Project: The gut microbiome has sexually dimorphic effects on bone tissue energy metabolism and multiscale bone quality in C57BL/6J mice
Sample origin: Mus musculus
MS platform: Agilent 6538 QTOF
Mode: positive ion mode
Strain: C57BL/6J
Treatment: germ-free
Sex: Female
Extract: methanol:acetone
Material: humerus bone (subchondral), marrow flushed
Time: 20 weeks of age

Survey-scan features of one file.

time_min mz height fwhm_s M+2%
0.19 103.952 8.0e4 42 -
0.19 136.110 4.1e4 42 -
0.19 100.109 2.8e4 42 -
0.19 226.948 2.5e4 36 -
0.19 135.001 1.4e4 39 -
0.19 108.077 1.0e4 40 -
0.19 294.932 1.0e4 39 -
0.19 137.110 9.1e3 42 -
0.19 162.123 8.5e3 40 -
0.19 102.169 8.3e3 39 -
0.19 148.110 7.6e3 42 -
0.19 226.152 6.8e3 44 -
0.21 105.951 3.8e4 42 -
0.21 103.127 1.8e4 38 -
0.21 150.123 1.8e4 42 -
0.21 138.097 8.2e3 17 -
0.26 124.082 5.2e4 5 -
0.26 214.136 1.0e4 40 -
0.26 162.992 8.4e3 39 -
0.26 217.097 6.4e3 40 -
0.28 176.062 8.4e3 39 -
0.32 122.095 1.5e5 31 -
0.37 124.086 4.6e4 30 -
0.37 184.977 6.9e3 40 -
0.37 162.047 6.6e3 40 -
0.39 158.959 1.6e4 39 -
0.39 138.101 6.9e3 31 -
0.42 261.128 8.2e3 33 -
0.48 295.087 6.3e3 40 -
0.71 212.140 7.9e3 42 -
0.73 123.088 8.8e4 42 -
0.82 736.529 8.3e3 5 -
0.85 659.281 3.6e4 5 -
0.85 682.358 2.3e4 5 -
0.85 425.281 1.4e4 7 -
0.85 710.384 1.2e4 5 -
0.87 343.216 2.5e4 5 -
0.87 419.179 1.6e4 5 -
0.91 637.383 7.3e3 4 -
0.98 581.354 2.5e6 4 -
